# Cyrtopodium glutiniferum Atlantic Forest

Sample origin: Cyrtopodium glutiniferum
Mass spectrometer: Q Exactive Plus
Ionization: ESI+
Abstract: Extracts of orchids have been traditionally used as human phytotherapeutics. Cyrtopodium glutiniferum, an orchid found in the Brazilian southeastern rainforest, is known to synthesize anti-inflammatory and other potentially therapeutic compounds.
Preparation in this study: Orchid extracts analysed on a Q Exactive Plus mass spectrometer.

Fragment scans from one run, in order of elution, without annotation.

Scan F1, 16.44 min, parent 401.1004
vs, > 50 %:
401.1019
m, 5–20 %:
106.0506	81.0706
w, ≤ 5 %:
383.2618	365.2527	302.0084	196.9368	107.0862	95.0861	93.0709	90.0553	73.0290	69.0704	60.0451

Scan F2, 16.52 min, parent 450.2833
vs, > 50 %:
450.2844
s, 20–50 %:
351.2142
w, ≤ 5 %:
418.8075	384.7509	352.2188	333.2032	332.2209	179.0696	176.0960	148.9306	65.9242	52.0650

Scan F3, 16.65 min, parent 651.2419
vs, > 50 %:
651.2433
m, 5–20 %:
440.1458
w, ≤ 5 %:
518.0490	342.8707	270.3405

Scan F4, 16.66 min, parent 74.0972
vs, > 50 %:
74.0973
m, 5–20 %:
56.0504
w, ≤ 5 %:
58.0296	57.0539	57.0455	57.0344

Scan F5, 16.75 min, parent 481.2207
vs, > 50 %:
481.2222
w, ≤ 5 %:
421.4605	243.9082	208.3795	163.6789	144.7858	109.5473	103.1519	92.2947	90.5928	61.1450

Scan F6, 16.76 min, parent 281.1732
vs, > 50 %:
281.1738
m, 5–20 %:
263.2016	263.1652	123.0806	109.1016	105.0702	95.0862	93.0705	81.0705
w, ≤ 5 %:
134.0965	121.1019	97.0656	90.9772	69.0707

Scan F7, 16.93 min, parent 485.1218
vs, > 50 %:
485.1211
m, 5–20 %:
102.0919
w, ≤ 5 %:
346.1865	295.1163	279.0502	213.0741	142.8362	142.1243

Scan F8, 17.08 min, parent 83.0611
vs, > 50 %:
83.0612
m, 5–20 %:
56.0504	55.0551
w, ≤ 5 %:
77.9983

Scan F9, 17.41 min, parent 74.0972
vs, > 50 %:
74.0973
m, 5–20 %:
56.0504
w, ≤ 5 %:
58.0296	57.0344

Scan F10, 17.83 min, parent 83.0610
vs, > 50 %:
83.0612
s, 20–50 %:
56.0504
m, 5–20 %:
55.0551

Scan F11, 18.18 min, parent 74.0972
vs, > 50 %:
74.0973
m, 5–20 %:
56.0504
w, ≤ 5 %:
58.0296	57.0538	57.0344

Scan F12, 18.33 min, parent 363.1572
vs, > 50 %:
363.1570
m, 5–20 %:
306.7431	177.7821	145.1008	133.1019	119.0857	107.0862	105.0699	93.0702	91.0549	90.0556	69.0702	67.0551

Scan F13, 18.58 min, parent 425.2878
vs, > 50 %:
425.2924
w, ≤ 5 %:
382.3117

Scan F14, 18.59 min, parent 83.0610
vs, > 50 %:
83.0611
s, 20–50 %:
56.0504
m, 5–20 %:
55.0551

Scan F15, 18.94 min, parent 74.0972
vs, > 50 %:
74.0973
m, 5–20 %:
56.0504
w, ≤ 5 %:
58.0297	57.0537	57.0344

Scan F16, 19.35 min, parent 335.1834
vs, > 50 %:
335.1831
w, ≤ 5 %:
317.2123

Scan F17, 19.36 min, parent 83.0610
vs, > 50 %:
83.0611
s, 20–50 %:
56.0504
m, 5–20 %:
55.0551

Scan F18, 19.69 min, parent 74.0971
vs, > 50 %:
74.0972
m, 5–20 %:
56.0504
w, ≤ 5 %:
58.0660	58.0296	57.0344

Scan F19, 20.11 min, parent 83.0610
vs, > 50 %:
83.0612
s, 20–50 %:
56.0505
m, 5–20 %:
55.0550

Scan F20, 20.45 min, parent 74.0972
vs, > 50 %:
74.0973
m, 5–20 %:
56.0504
w, ≤ 5 %:
58.0297	57.0536	57.0456	57.0344

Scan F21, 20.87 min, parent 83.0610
vs, > 50 %:
83.0611
s, 20–50 %:
56.0503
m, 5–20 %:
55.0551

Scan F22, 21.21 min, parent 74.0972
vs, > 50 %:
74.0972
m, 5–20 %:
56.0504
w, ≤ 5 %:
58.0296	57.0537	57.0456	57.0344

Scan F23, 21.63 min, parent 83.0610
vs, > 50 %:
83.0611
s, 20–50 %:
56.0503
m, 5–20 %:
55.0552

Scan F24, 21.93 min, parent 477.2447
vs, > 50 %:
477.2444
s, 20–50 %:
104.9929
w, ≤ 5 %:
434.2238	315.1904	266.1063	165.0126	135.0035	116.9923	86.1231	62.9826

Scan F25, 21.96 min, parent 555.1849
vs, > 50 %:
555.1866
w, ≤ 5 %:
357.4407	195.7716	133.0861	95.0859	89.0606	81.9394	60.8976

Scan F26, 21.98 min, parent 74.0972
vs, > 50 %:
74.0973
m, 5–20 %:
56.0504
w, ≤ 5 %:
58.0297	57.0343

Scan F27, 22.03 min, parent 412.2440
vs, > 50 %:
412.2447
m, 5–20 %:
324.3267	176.9145	105.1093	93.0702	89.0605	81.0859	81.0708	80.9483	72.0816

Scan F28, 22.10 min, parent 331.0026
vs, > 50 %:
98.9849
m, 5–20 %:
252.9979	176.9899	174.9924	149.0599	116.9950
w, ≤ 5 %:
119.0495	67.0550

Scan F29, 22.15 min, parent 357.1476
vs, > 50 %:
357.1472
m, 5–20 %:
317.1362	284.1804	73.0292
w, ≤ 5 %:
129.0660	105.0703	95.0862	88.0762	75.9891

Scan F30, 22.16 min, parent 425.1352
vs, > 50 %:
357.1481
s, 20–50 %:
358.1510
m, 5–20 %:
425.1328	89.0603
w, ≤ 5 %:
357.1940

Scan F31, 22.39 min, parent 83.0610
vs, > 50 %:
83.0611
s, 20–50 %:
56.0503
m, 5–20 %:
55.0549

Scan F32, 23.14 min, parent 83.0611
vs, > 50 %:
83.0611
m, 5–20 %:
71.4724	60.9565	59.7546	57.2095	56.0504

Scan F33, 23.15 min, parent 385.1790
vs, > 50 %:
385.1817
m, 5–20 %:
314.1824	313.1816	207.0410

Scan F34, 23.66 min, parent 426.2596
vs, > 50 %:
426.2610	62.9826
s, 20–50 %:
382.2338
m, 5–20 %:
383.2367	364.2242
w, ≤ 5 %:
96.9223	89.0604

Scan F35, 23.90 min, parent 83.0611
vs, > 50 %:
83.0610
s, 20–50 %:
56.0502
m, 5–20 %:
67.5615	55.4165

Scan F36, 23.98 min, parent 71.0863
vs, > 50 %:
57.0583	55.0552	53.0032
m, 5–20 %:
69.4816	56.0503	55.0187
w, ≤ 5 %:
53.8456	53.7697	50.9700

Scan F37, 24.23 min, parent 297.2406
vs, > 50 %:
297.2419
m, 5–20 %:
279.2321	131.0497	81.0705	69.0706
w, ≤ 5 %:
254.7221	244.1896	103.0398	95.0858	87.0449	85.0291	79.0549	67.0547	57.0708

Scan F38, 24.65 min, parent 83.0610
vs, > 50 %:
83.0611
m, 5–20 %:
56.0503	55.0550	50.9662
